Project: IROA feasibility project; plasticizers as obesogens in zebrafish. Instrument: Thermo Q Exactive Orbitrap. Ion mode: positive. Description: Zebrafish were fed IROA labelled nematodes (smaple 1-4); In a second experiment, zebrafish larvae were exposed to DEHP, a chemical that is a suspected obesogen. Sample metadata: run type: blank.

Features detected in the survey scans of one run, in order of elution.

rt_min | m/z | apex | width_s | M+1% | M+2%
4.01 | 90.977 | 1.0e5 | 22 | - | -
4.01 | 80.016 | 2.4e4 | 9 | - | -
4.02 | 103.061 | 2.2e4 | 19 | - | -
4.05 | 82.022 | 2.6e4 | 7 | - | -
4.06 | 88.525 | 1.1e5 | 359 | - | -
4.06 | 144.992 | 8.8e4 | 512 | - | -
4.09 | 102.535 | 2.9e4 | 7 | - | -
4.09 | 203.959 | 2.1e4 | 268 | - | -
4.10 | 125.965 | 2.1e4 | 3 | - | -
4.13 | 121.037 | 1.8e4 | 52 | - | -
4.13 | 111.009 | 2.2e4 | 266 | - | -
4.13 | 89.021 | 2.1e4 | 59 | - | -
4.17 | 125.032 | 2.9e4 | 262 | - | -
4.18 | 125.965 | 1.9e4 | 3 | - | -
4.21 | 173.078 | 4.6e4 | 5 | - | -
4.22 | 102.535 | 3.0e4 | 3 | - | -
4.27 | 125.965 | 2.0e4 | 2 | - | -
4.28 | 138.986 | 9.5e4 | 312 | - | -
4.29 | 102.535 | 3.0e4 | 9 | - | -
4.29 | 104.519 | 2.2e4 | 63 | - | -
4.33 | 90.977 | 9.2e4 | 14 | - | -
4.33 | 88.076 | 9.0e4 | 34 | - | -
4.33 | 174.984 | 1.7e4 | 128 | - | -
4.37 | 200.947 | 2.3e4 | 155 | - | -
4.38 | 103.061 | 2.5e4 | 26 | - | -
4.38 | 125.965 | 1.9e4 | 2 | - | -
4.40 | 181.988 | 2.0e4 | 9 | - | -
4.40 | 154.941 | 4.4e4 | 314 | - | -
4.40 | 70.514 | 2.8e4 | 7 | - | -
4.41 | 88.076 | 8.7e4 | 12 | - | -
4.42 | 172.951 | 2.1e4 | 27 | - | -
4.42 | 117.980 | 1.9e4 | 183 | - | -
4.42 | 118.942 | 4.1e4 | 262 | - | -
4.44 | 82.022 | 2.1e4 | 7 | - | -
4.48 | 82.022 | 2.5e4 | 3 | - | -
4.50 | 90.548 | 3.5e4 | 75 | - | -
4.51 | 141.978 | 1.1e5 | 330 | - | -
4.51 | 90.504 | 3.1e4 | 7 | - | -
4.51 | 82.022 | 2.5e4 | 8 | - | -
4.51 | 70.514 | 2.5e4 | 14 | - | -
4.51 | 194.943 | 2.2e4 | 150 | - | -
4.51 | 102.021 | 1.9e4 | 7 | - | -
4.54 | 142.959 | 2.6e4 | 3 | - | -
4.55 | 106.992 | 6.0e4 | 234 | - | -
4.56 | 123.044 | 4.5e4 | 346 | - | -
4.56 | 90.977 | 1.0e5 | 19 | - | -
4.56 | 102.535 | 3.6e4 | 17 | - | -
4.57 | 146.960 | 2.6e4 | 167 | - | -
4.64 | 97.008 | 4.7e4 | 208 | - | -
4.64 | 82.022 | 2.2e4 | 1 | - | -
4.67 | 102.535 | 2.7e4 | 3 | - | -
4.67 | 106.963 | 2.5e4 | 100 | - | -
4.68 | 82.022 | 2.5e4 | 7 | - | -
4.69 | 70.514 | 2.3e4 | 3 | - | -
4.70 | 103.061 | 2.3e4 | 17 | - | -
4.72 | 89.025 | 1.9e4 | 11 | - | -
4.73 | 125.965 | 2.2e4 | 16 | - | -
4.74 | 156.014 | 1.9e4 | 141 | - | -
4.75 | 99.003 | 8.3e4 | 211 | - | -
4.75 | 102.535 | 3.0e4 | 3 | - | -
4.76 | 140.486 | 1.9e4 | 9 | - | -
4.77 | 102.535 | 3.1e4 | 6 | - | -
4.78 | 90.504 | 3.1e4 | 12 | - | -
4.78 | 97.534 | 1.6e4 | 13 | - | -
4.79 | 88.076 | 9.3e4 | 10 | 4 | -
4.80 | 151.009 | 1.9e4 | 84 | - | -
4.80 | 142.989 | 3.0e4 | 210 | - | -
4.83 | 103.061 | 2.2e4 | 5 | - | -
4.84 | 127.982 | 2.4e4 | 212 | - | -
4.85 | 125.003 | 5.9e4 | 226 | - | -
4.85 | 79.516 | 2.7e4 | 4 | - | -
4.87 | 176.981 | 2.2e4 | 155 | - | -
4.87 | 103.061 | 2.0e4 | 4 | - | -
4.88 | 102.535 | 2.6e4 | 1 | - | -
4.88 | 82.022 | 2.5e4 | 8 | - | -
4.89 | 116.027 | 2.2e4 | 4 | - | -
4.89 | 174.025 | 2.0e4 | 177 | - | -
4.91 | 70.514 | 2.5e4 | 36 | - | -
4.91 | 90.504 | 3.1e4 | 10 | - | -
4.92 | 101.034 | 3.1e4 | 38 | - | -
4.92 | 140.982 | 7.2e4 | 312 | - | -
4.93 | 125.965 | 2.1e4 | 15 | - | -
4.95 | 142.959 | 2.9e4 | 2 | - | -
4.95 | 149.940 | 2.2e4 | 306 | - | -
4.97 | 152.997 | 3.1e4 | 200 | - | -
4.97 | 102.535 | 3.3e4 | 11 | - | -
4.98 | 118.963 | 1.8e4 | 129 | - | -
4.98 | 82.022 | 2.6e4 | 5 | - | -
4.98 | 99.557 | 2.5e4 | 90 | - | -
5.01 | 98.955 | 2.6e4 | 223 | - | -
5.03 | 78.997 | 1.9e4 | 46 | - | -
5.03 | 82.022 | 2.3e4 | 5 | - | -
5.03 | 85.028 | 1.9e4 | 68 | - | -
5.06 | 146.029 | 6.0e4 | 327 | - | -
5.07 | 213.160 | 1.6e4 | 3 | - | -
5.09 | 125.979 | 1.8e4 | 38 | - | -
5.09 | 82.022 | 2.2e4 | 2 | - | -
5.12 | 86.993 | 3.1e4 | 199 | - | -
5.12 | 105.003 | 5.9e4 | 204 | - | -
5.13 | 166.986 | 8.1e4 | 164 | - | -
5.13 | 113.023 | 2.4e4 | 184 | - | -
5.13 | 82.022 | 2.2e4 | 2 | - | -
5.19 | 115.970 | 1.9e4 | 108 | - | -
5.20 | 82.022 | 2.2e4 | 10 | - | -
5.21 | 103.061 | 2.4e4 | 22 | - | -
5.21 | 200.972 | 6.8e4 | 253 | - | -
5.21 | 132.998 | 2.3e4 | 159 | - | -
5.22 | 92.010 | 3.8e4 | 269 | - | -
5.23 | 144.961 | 2.7e4 | 192 | - | -
5.24 | 90.977 | 1.0e5 | 25 | - | -
5.25 | 121.072 | 1.3e5 | 269 | - | -
5.25 | 160.973 | 4.8e4 | 341 | - | -
5.25 | 143.054 | 4.1e4 | 210 | - | -
5.25 | 163.003 | 2.8e4 | 3 | 22 | -
5.27 | 125.965 | 1.9e4 | 3 | - | -
5.28 | 138.991 | 2.0e4 | 93 | - | -
5.31 | 82.022 | 1.7e4 | 1 | - | -
5.32 | 88.953 | 2.9e4 | 180 | - | -
5.32 | 158.972 | 2.7e4 | 213 | - | -
5.32 | 164.971 | 2.9e4 | 177 | - | -
5.34 | 103.061 | 2.2e4 | 4 | - | -
5.34 | 163.003 | 3.2e4 | 4 | - | -
5.38 | 103.061 | 2.4e4 | 17 | - | -
5.38 | 125.965 | 2.2e4 | 8 | - | -
5.38 | 192.965 | 2.1e4 | 163 | - | -
5.38 | 125.979 | 1.8e4 | 22 | - | -
5.38 | 142.959 | 2.4e4 | 1 | - | -
5.40 | 90.977 | 9.3e4 | 9 | - | -
5.40 | 134.986 | 3.7e4 | 208 | - | -
5.46 | 82.022 | 2.5e4 | 7 | - | -
5.56 | 82.022 | 3.1e4 | 9 | - | -
5.56 | 101.034 | 2.8e4 | 68 | - | -
5.61 | 125.965 | 1.8e4 | 5 | - | -
5.62 | 107.033 | 4.4e4 | 394 | - | -
5.62 | 70.514 | 2.9e4 | 6 | - | -
5.65 | 100.529 | 4.2e4 | 112 | - | -
5.66 | 89.021 | 2.3e4 | 9 | - | -
5.66 | 181.987 | 1.8e4 | 28 | - | -
5.66 | 97.008 | 1.8e4 | 6 | - | -
5.68 | 90.977 | 1.0e5 | 518 | - | -
5.68 | 126.027 | 5.7e4 | 343 | - | -
5.69 | 125.965 | 2.2e4 | 7 | - | -
5.69 | 70.514 | 2.5e4 | 5 | - | -
5.70 | 104.523 | 3.9e4 | 1 | - | -
5.70 | 122.547 | 2.4e4 | 2 | - | -
5.70 | 93.015 | 1.8e4 | 2 | - | -
5.70 | 188.979 | 1.6e4 | 50 | - | -
5.73 | 103.061 | 2.4e4 | 5 | - | -
5.74 | 70.514 | 3.1e4 | 1 | - | -
5.74 | 85.028 | 1.8e4 | 41 | - | -
5.74 | 99.557 | 2.9e4 | 70 | - | -
5.75 | 79.520 | 9.3e4 | 211 | - | -
5.76 | 152.036 | 2.2e4 | 44 | - | -
5.76 | 83.536 | 5.0e4 | 6 | - | -
5.77 | 153.033 | 2.7e4 | 51 | - | -
5.78 | 103.061 | 2.4e4 | 4 | - | -
5.78 | 90.548 | 5.5e4 | 20 | - | -
5.78 | 129.052 | 3.9e4 | 44 | - | -
5.80 | 70.514 | 2.9e4 | 4 | - | -
5.80 | 201.991 | 1.9e4 | 10 | - | -
5.80 | 125.965 | 2.0e4 | 15 | - | -
5.81 | 106.050 | 1.9e4 | 43 | - | -
5.82 | 93.024 | 2.0e4 | 3 | - | -
5.82 | 142.959 | 1.9e4 | 2 | - | -
5.82 | 99.014 | 3.4e4 | 3 | - | -
5.83 | 211.002 | 6.3e4 | 44 | - | -
5.85 | 99.014 | 3.5e4 | 1 | - | -
5.85 | 99.559 | 2.6e4 | 22 | - | -
5.86 | 90.502 | 5.1e4 | 19 | - | -
5.86 | 83.037 | 4.2e4 | 9 | - | -
5.86 | 100.533 | 2.4e4 | 79 | - | -
5.87 | 99.526 | 3.4e4 | 8 | - | -
5.88 | 81.014 | 6.7e4 | 85 | - | -
5.89 | 90.503 | 5.9e4 | 29 | - | -
5.89 | 89.507 | 3.7e4 | 5 | - | -
5.89 | 83.536 | 6.0e4 | 3 | - | -
5.90 | 105.531 | 1.8e4 | 15 | - | -
5.90 | 82.022 | 4.8e4 | 15 | - | -
5.92 | 121.971 | 2.5e4 | 104 | - | -
5.92 | 190.979 | 1.7e4 | 28 | - | -
5.93 | 91.058 | 1.8e4 | 42 | - | -
5.94 | 75.055 | 4.4e4 | 23 | - | -
5.94 | 154.497 | 1.8e4 | 15 | - | -
5.96 | 93.024 | 1.9e4 | 3 | - | -
5.97 | 83.037 | 6.0e4 | 3 | - | -
5.98 | 77.999 | 3.8e4 | 11 | - | -
5.98 | 83.536 | 7.0e4 | 5 | - | -
5.98 | 80.016 | 2.0e4 | 17 | - | -
5.99 | 88.521 | 6.4e4 | 117 | - | -
6.00 | 224.127 | 5.8e4 | 14 | 14 | -
6.00 | 155.986 | 2.9e4 | 54 | - | -
6.01 | 99.506 | 2.7e4 | 83 | - | -
6.05 | 70.514 | 3.7e4 | 16 | - | -
6.07 | 76.039 | 4.3e4 | 130 | - | -
6.07 | 93.024 | 2.0e4 | 8 | - | -
6.09 | 175.071 | 1.8e4 | 20 | - | -
6.09 | 116.546 | 1.8e4 | 2 | - | -
6.10 | 147.076 | 3.0e4 | 40 | - | -
6.11 | 83.536 | 8.1e4 | 7 | - | -
6.11 | 157.045 | 2.2e4 | 187 | - | -
6.12 | 78.999 | 1.7e4 | 7 | - | -
6.12 | 83.037 | 7.2e4 | 13 | - | -
6.12 | 177.087 | 1.7e4 | 34 | - | -
6.12 | 164.994 | 6.7e4 | 120 | - | -
6.12 | 77.999 | 4.7e4 | 6 | - | -
6.13 | 109.515 | 1.8e4 | 13 | - | -
6.15 | 75.055 | 5.6e4 | 38 | - | -
6.15 | 105.531 | 2.0e4 | 9 | - | -
6.17 | 100.039 | 3.7e4 | 31 | - | -
6.17 | 163.997 | 3.9e4 | 90 | - | -
6.18 | 99.055 | 7.8e4 | 162 | - | -
6.18 | 90.550 | 6.1e4 | 9 | - | -
6.19 | 142.977 | 1.6e4 | 4 | - | -
6.20 | 70.514 | 4.1e4 | 9 | - | -
6.22 | 156.102 | 6.6e4 | 3 | - | -
6.22 | 195.110 | 6.2e4 | 3 | - | -
6.22 | 173.128 | 3.8e4 | 3 | - | -
6.22 | 108.518 | 3.7e4 | 49 | - | -
6.23 | 102.013 | 2.7e4 | 10 | - | -
6.26 | 129.066 | 8.7e4 | 63 | - | -
6.26 | 103.086 | 2.3e4 | 35 | - | -
6.27 | 111.968 | 3.1e4 | 76 | - | -
6.27 | 99.557 | 2.5e4 | 23 | - | -
6.27 | 103.526 | 1.8e4 | 10 | - | -
6.29 | 101.034 | 2.2e4 | 7 | - | -
6.30 | 202.179 | 6.0e4 | 8 | 14 | -
6.32 | 173.078 | 4.2e4 | 20 | - | -
6.33 | 70.514 | 4.4e4 | 2 | - | -
6.34 | 108.081 | 2.7e4 | 17 | - | -
6.35 | 118.122 | 1.8e4 | 3 | - | -
6.35 | 90.548 | 7.3e4 | 33 | - | -
6.37 | 133.097 | 3.6e4 | 56 | - | -
6.38 | 111.522 | 2.4e4 | 6 | - | -
6.38 | 104.523 | 1.9e4 | 8 | - | -
6.39 | 102.055 | 7.6e4 | 71 | - | -
6.40 | 83.037 | 7.0e4 | 2 | - | -
6.40 | 182.118 | 2.8e4 | 14 | - | -
6.40 | 198.112 | 2.0e4 | 15 | - | -
6.41 | 100.024 | 1.8e4 | 55 | - | -
6.41 | 83.022 | 5.6e4 | 8 | - | -
6.41 | 101.034 | 2.3e4 | 27 | - | -
6.42 | 77.999 | 7.2e4 | 19 | - | -
6.42 | 87.004 | 5.1e4 | 67 | - | -
6.42 | 161.003 | 6.0e4 | 113 | - | -
6.43 | 90.550 | 5.9e4 | 3 | - | -
6.43 | 91.528 | 3.0e4 | 30 | - | -
6.43 | 199.996 | 1.9e4 | 61 | - | -
6.43 | 70.514 | 4.2e4 | 7 | - | -
6.43 | 111.521 | 2.1e4 | 2 | - | -
6.44 | 115.964 | 2.9e4 | 73 | - | -
6.44 | 119.082 | 1.8e4 | 46 | - | -
6.45 | 162.002 | 4.9e4 | 92 | - | -
6.46 | 90.549 | 7.4e4 | 8 | - | -
6.47 | 83.517 | 3.4e4 | 25 | - | -
6.47 | 133.061 | 2.1e4 | 55 | - | -
6.48 | 87.092 | 5.4e4 | 70 | - | -
6.48 | 116.546 | 2.7e4 | 2 | - | -
6.48 | 104.008 | 2.5e4 | 118 | - | -
6.49 | 83.536 | 9.3e4 | 9 | - | -
6.49 | 130.098 | 3.0e4 | 58 | - | -
6.49 | 117.066 | 2.0e4 | 72 | - | -
6.50 | 172.108 | 2.1e4 | 41 | - | -
6.50 | 77.999 | 7.1e4 | 5 | - | -
6.51 | 165.113 | 5.6e4 | 6 | 20 | -
6.51 | 370.245 | 5.4e4 | 5 | - | -
6.52 | 111.522 | 2.7e4 | 7 | - | -
6.53 | 152.128 | 1.7e4 | 2 | - | -
6.53 | 83.022 | 3.6e4 | 1 | - | -
6.53 | 117.091 | 1.7e4 | 7 | - | -
6.53 | 143.039 | 1.3e5 | 116 | - | -
6.53 | 102.062 | 1.9e4 | 17 | - | -
6.54 | 82.022 | 9.2e4 | 29 | - | -
6.54 | 114.128 | 2.5e4 | 9 | - | -
6.54 | 180.138 | 2.0e4 | 7 | - | -
6.54 | 74.060 | 7.0e4 | 48 | - | -
6.55 | 99.558 | 2.3e4 | 5 | - | -
6.55 | 119.001 | 8.0e4 | 145 | - | -
6.56 | 90.507 | 4.8e4 | 3 | - | -
6.56 | 150.091 | 4.1e4 | 3 | - | -
6.56 | 83.022 | 3.7e4 | 13 | - | -
6.58 | 113.071 | 2.7e4 | 70 | - | -
6.58 | 70.514 | 4.1e4 | 8 | - | -
6.59 | 140.106 | 1.2e5 | 8 | 9 | -
6.59 | 90.548 | 8.6e4 | 14 | - | -
6.59 | 190.993 | 6.7e4 | 142 | - | -
6.59 | 124.037 | 5.2e4 | 84 | - | -
6.60 | 77.999 | 7.6e4 | 5 | - | -
6.60 | 118.984 | 2.6e4 | 61 | - | -
6.60 | 113.107 | 2.1e4 | 23 | - | -
6.61 | 98.071 | 1.7e4 | 35 | - | -
6.62 | 126.103 | 4.4e4 | 52 | - | -
6.62 | 99.526 | 2.4e4 | 31 | - | -
6.62 | 83.037 | 8.3e4 | 7 | - | -
6.62 | 139.072 | 4.1e4 | 3 | - | -
6.62 | 100.076 | 3.9e4 | 39 | - | -
6.62 | 99.080 | 2.5e4 | 3 | - | -
6.63 | 123.048 | 2.0e4 | 1 | - | -
6.64 | 102.013 | 2.4e4 | 15 | - | -
6.65 | 217.104 | 1.2e5 | 10 | - | -
6.65 | 216.099 | 3.5e4 | 10 | - | -
6.65 | 79.516 | 2.0e4 | 2 | - | -
6.65 | 240.179 | 1.9e4 | 3 | - | -
6.66 | 111.092 | 4.4e4 | 49 | - | -
6.68 | 82.022 | 9.7e4 | 6 | - | -
6.68 | 166.122 | 6.4e4 | 13 | - | -
6.68 | 83.037 | 7.1e4 | 2 | - | -
6.69 | 90.503 | 8.4e4 | 19 | - | -
6.70 | 85.076 | 1.1e5 | 62 | - | -
6.70 | 77.999 | 7.3e4 | 6 | - | -
6.72 | 128.118 | 5.0e4 | 59 | - | -
6.72 | 167.129 | 3.1e4 | 42 | - | -
6.72 | 83.037 | 7.5e4 | 2 | - | -
6.72 | 169.144 | 1.7e4 | 35 | - | -
6.73 | 82.022 | 9.4e4 | 3 | - | -
6.73 | 89.071 | 2.1e4 | 64 | - | -
6.73 | 100.039 | 2.1e4 | 46 | - | -
6.74 | 77.999 | 6.7e4 | 3 | - | -
6.74 | 90.521 | 9.4e4 | 4 | - | -
6.74 | 90.549 | 8.2e4 | 5 | - | -
6.75 | 234.123 | 1.0e5 | 5 | 14 | -
6.76 | 83.536 | 9.7e4 | 21 | - | -
6.76 | 99.505 | 2.1e4 | 5 | - | -
6.77 | 70.514 | 5.2e4 | 30 | - | -
6.78 | 77.999 | 6.4e4 | 2 | - | -
6.78 | 99.558 | 1.8e4 | 10 | - | -
6.78 | 112.967 | 1.8e4 | 41 | - | -
6.79 | 142.097 | 1.6e4 | 26 | - | -
6.80 | 77.999 | 6.7e4 | 2 | - | -
6.81 | 140.082 | 1.7e4 | 10 | - | -
6.81 | 91.524 | 1.2e5 | 41 | - | -
6.81 | 90.548 | 9.6e4 | 20 | - | -
6.82 | 152.128 | 2.1e4 | 3 | - | -
6.82 | 116.546 | 1.9e4 | 3 | - | -
6.83 | 180.159 | 2.8e4 | 3 | - | -
6.83 | 117.091 | 2.0e4 | 3 | - | -
6.83 | 125.107 | 2.0e4 | 11 | - | -
6.84 | 90.507 | 5.3e4 | 4 | - | -
6.85 | 90.521 | 8.2e4 | 2 | - | -
6.85 | 187.094 | 2.9e4 | 2 | - | -
6.85 | 139.987 | 1.7e4 | 100 | - | -
6.86 | 99.014 | 1.3e5 | 118 | - | -
6.88 | 83.536 | 7.3e4 | 1 | - | -
6.88 | 236.127 | 2.2e4 | 7 | - | -
6.89 | 90.521 | 7.8e4 | 2 | - | -
6.89 | 77.999 | 7.3e4 | 9 | - | -
6.89 | 99.505 | 2.2e4 | 8 | - | -
6.92 | 289.177 | 2.3e4 | 4 | - | -
6.92 | 104.532 | 1.7e4 | 12 | - | -
6.92 | 211.116 | 1.6e4 | 8 | - | -
6.92 | 122.096 | 1.0e5 | 5 | 13 | -
6.94 | 73.532 | 5.3e4 | 45 | - | -
6.94 | 102.008 | 2.7e4 | 24 | - | -
6.95 | 183.099 | 3.5e4 | 4 | - | -
6.95 | 143.106 | 2.2e4 | 4 | - | -
6.96 | 78.999 | 2.2e4 | 5 | - | -
6.97 | 90.550 | 7.4e4 | 8 | - | -
6.97 | 90.521 | 1.0e5 | 3 | - | -
6.97 | 83.037 | 7.0e4 | 5 | - | -
6.97 | 102.059 | 2.6e4 | 17 | - | -
6.97 | 222.112 | 2.6e4 | 5 | - | -
6.97 | 137.096 | 2.1e4 | 11 | - | -
6.98 | 83.536 | 1.0e5 | 10 | - | -
6.98 | 99.506 | 1.9e4 | 5 | - | -
6.98 | 198.209 | 7.6e4 | 117 | 31 | -
6.98 | 123.049 | 7.6e4 | 1 | - | -
7.00 | 77.999 | 7.2e4 | 3 | - | -
7.00 | 90.507 | 4.5e4 | 3 | - | -
7.01 | 82.019 | 2.0e4 | 3 | - | -
7.03 | 82.022 | 1.3e5 | 20 | - | -
7.03 | 102.006 | 3.0e4 | 14 | - | -
7.03 | 99.505 | 2.3e4 | 8 | - | -
7.04 | 99.526 | 2.1e4 | 12 | - | -
7.04 | 129.055 | 2.4e4 | 6 | - | -
7.05 | 132.475 | 6.8e4 | 93 | - | -
7.05 | 196.133 | 1.8e4 | 7 | - | -
7.05 | 129.055 | 2.8e4 | 3 | - | -
7.06 | 73.532 | 4.8e4 | 2 | - | -
7.06 | 128.971 | 2.5e4 | 129 | - | -
7.06 | 146.038 | 1.9e4 | 81 | - | -
7.06 | 90.503 | 9.6e4 | 10 | - | -
7.06 | 90.550 | 5.4e4 | 4 | - | -
7.06 | 99.505 | 2.2e4 | 6 | - | -
7.06 | 102.063 | 2.1e4 | 2 | - | -
7.06 | 83.536 | 1.1e5 | 6 | - | -
7.06 | 83.517 | 4.9e4 | 37 | - | -
7.07 | 83.537 | 7.9e4 | 1 | - | -
7.08 | 130.065 | 4.5e4 | 5 | - | -
7.08 | 90.507 | 4.5e4 | 2 | - | -
7.08 | 230.140 | 2.5e4 | 9 | - | -
7.08 | 261.130 | 1.3e5 | 3 | 12 | -
7.08 | 136.073 | 8.8e4 | 3 | - | -
7.08 | 256.174 | 8.0e4 | 3 | 14 | -
7.08 | 113.060 | 4.9e4 | 49 | - | -
7.08 | 224.127 | 2.1e4 | 15 | - | -
7.08 | 139.052 | 2.0e4 | 3 | - | -
7.09 | 132.809 | 2.2e4 | 25 | - | -
7.09 | 208.133 | 1.1e5 | 4 | 14 | -
7.09 | 284.205 | 2.7e4 | 3 | - | -
7.10 | 126.039 | 1.7e4 | 12 | - | -
7.11 | 214.133 | 2.0e4 | 4 | - | -
